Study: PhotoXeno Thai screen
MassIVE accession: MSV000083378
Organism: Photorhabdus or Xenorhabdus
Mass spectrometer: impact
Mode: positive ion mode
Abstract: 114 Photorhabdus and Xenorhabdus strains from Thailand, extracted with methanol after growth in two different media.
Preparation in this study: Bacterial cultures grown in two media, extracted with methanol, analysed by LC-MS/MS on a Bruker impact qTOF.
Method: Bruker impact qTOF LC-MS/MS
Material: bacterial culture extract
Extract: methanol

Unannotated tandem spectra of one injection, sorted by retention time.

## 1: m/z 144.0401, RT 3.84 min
intense, >40%: 116.0491
moderate, 10-40%: 103.0534 117.0560 118.0651 119.0458 121.0089 128.0479 129.0433 130.0502 142.0636

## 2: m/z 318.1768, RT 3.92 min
intense, >40%: 144.0798
moderate, 10-40%: 116.0696 145.0825 173.1281
faint, <10%: 110.0698 129.1014 130.0650 146.0597 173.0715 174.0548

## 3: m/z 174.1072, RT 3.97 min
intense, >40%: 118.0646 128.0486 132.0438
moderate, 10-40%: 104.0485 117.0566 129.0464 130.0637 131.0600 132.1018 146.0593

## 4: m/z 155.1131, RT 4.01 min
intense, >40%: 130.0645 144.0812
moderate, 10-40%: 115.0542 116.0481 116.9758 117.0588 142.0634 143.0716 145.0833
faint, <10%: 132.0429

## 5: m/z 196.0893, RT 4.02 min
intense, >40%: 129.0689 182.0838
moderate, 10-40%: 128.0611 154.0655 155.0709 156.0795 181.0759 183.0871
faint, <10%: 115.0533 117.0564

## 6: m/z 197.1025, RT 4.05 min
intense, >40%: 129.0691 182.0837
moderate, 10-40%: 128.0611 154.0652 155.0718 156.0798 181.0763 183.0881
faint, <10%: 98.0591 149.1062

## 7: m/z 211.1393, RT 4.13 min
intense, >40%: 98.0588 138.1270 154.0731
moderate, 10-40%: 114.0905 153.0655 155.1536 183.1492
faint, <10%: 127.0858 137.0705 155.0779

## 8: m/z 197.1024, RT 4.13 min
intense, >40%: 129.0687 154.0651 182.0838
moderate, 10-40%: 128.0613 149.1065 155.0713 156.0796 181.0766 183.0867
faint, <10%: 123.0912

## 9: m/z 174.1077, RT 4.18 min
intense, >40%: 104.0481 118.0642 128.0487 132.0436
moderate, 10-40%: 117.0568 129.0466 132.1008 146.0592
faint, <10%: 101.0377 133.0466

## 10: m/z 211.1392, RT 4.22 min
intense, >40%: 98.0588 138.1271 154.0730
moderate, 10-40%: 114.0904 153.0652 155.0776 155.1538 183.1491
faint, <10%: 127.0859 137.0698

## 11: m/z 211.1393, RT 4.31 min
intense, >40%: 114.0903 138.1270 154.0732
moderate, 10-40%: 98.0588 166.1223 183.1497
faint, <10%: 110.0588 139.0863 153.0654 194.1171

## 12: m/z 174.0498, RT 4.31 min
intense, >40%: 104.0484 118.0643 128.0487 132.0437
moderate, 10-40%: 117.0564 130.0649 146.0590
faint, <10%: 101.0372 129.0487 133.0476

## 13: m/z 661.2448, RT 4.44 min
intense, >40%: 230.1135
moderate, 10-40%: 116.0696 147.0764 174.0547 213.1222 270.1600
faint, <10%: 130.0490 133.0605 217.0614 231.1162

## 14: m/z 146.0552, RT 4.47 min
intense, >40%: 118.0643 128.0484
moderate, 10-40%: 101.0372 103.0532 105.0416 115.0525 117.0562 129.0447
faint, <10%: 102.0370 108.0198

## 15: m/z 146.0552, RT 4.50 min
intense, >40%: 128.0487
moderate, 10-40%: 117.0563 118.0640 129.0495 131.0604 143.0706 144.0803 146.0587
faint, <10%: 95.0455 115.0527

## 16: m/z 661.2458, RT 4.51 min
intense, >40%: 230.1135
moderate, 10-40%: 229.0974 231.1165
faint, <10%: 147.0762 174.0544 213.0878 213.1236 329.1827 658.3766 661.2481

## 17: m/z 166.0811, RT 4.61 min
intense, >40%: 103.0526 120.0798
moderate, 10-40%: 108.0676 121.0747
faint, <10%: 95.0578 99.9473 107.0590 110.0885 118.0642 120.1062

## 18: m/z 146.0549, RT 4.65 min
intense, >40%: 128.0486
moderate, 10-40%: 102.0329 103.0525 116.0757 117.0571 118.0641 129.0439 130.0633 132.0659 146.0567

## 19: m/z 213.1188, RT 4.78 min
intense, >40%: 98.0583 154.0748 211.1453
moderate, 10-40%: 100.0742 103.0520 114.0896 120.0793 130.0658 138.1259 172.1126

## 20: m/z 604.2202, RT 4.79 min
intense, >40%: 197.1284 213.1234 296.1967
moderate, 10-40%: 116.0699 169.1339 184.0757 214.1264 229.0970 245.1281 395.2653

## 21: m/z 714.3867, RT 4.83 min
intense, >40%: 183.1495 211.1441 217.1184 312.1918 427.2549 597.3238
moderate, 10-40%: 116.0696 313.1954 428.2578 712.3864

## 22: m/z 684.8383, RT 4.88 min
intense, >40%: 244.1291
moderate, 10-40%: 147.0759 245.1321 400.1618 557.2565 684.8426
faint, <10%: 359.1562 513.2446 558.2602 612.3131

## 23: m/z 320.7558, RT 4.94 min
intense, >40%: 114.0905 142.0857
moderate, 10-40%: 188.1757 199.1811 227.1757
faint, <10%: 115.0941 157.1374 196.1332 301.2606 320.7597

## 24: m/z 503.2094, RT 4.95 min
intense, >40%: 184.0757 229.0974
moderate, 10-40%: 183.0915 230.1009
faint, <10%: 116.0693 130.0648 185.0793 188.0704 213.1233 503.2151

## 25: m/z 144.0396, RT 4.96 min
intense, >40%: 116.0487 117.0575 118.0646
moderate, 10-40%: 118.0932 120.0710 128.0496 144.0434
faint, <10%: 103.0516 105.9807 131.0478

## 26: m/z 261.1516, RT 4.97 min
intense, >40%: 120.0804 130.0642 151.1225
moderate, 10-40%: 103.0524 109.0747 146.0598 150.1145 156.0806 192.0925 220.0883

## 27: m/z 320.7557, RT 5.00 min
intense, >40%: 114.0904 142.0856 227.1754
moderate, 10-40%: 188.1758 199.1806 301.2602 320.7601
faint, <10%: 143.0892 157.1374 196.1331

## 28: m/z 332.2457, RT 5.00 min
intense, >40%: 114.0905 142.0855
moderate, 10-40%: 112.0860 116.0700 185.1648 199.1803 211.1553 213.1601 227.1749 324.2386

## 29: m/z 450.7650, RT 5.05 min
intense, >40%: 116.0695 394.2272 450.7685
moderate, 10-40%: 110.0701 183.1494 212.1034 213.1230 253.1299 328.6735 394.7307

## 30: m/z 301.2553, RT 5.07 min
intense, >40%: 146.0601 174.0553
moderate, 10-40%: 116.0692 117.0570 128.0488 130.0648 132.0436 144.0438 159.0917 259.1477
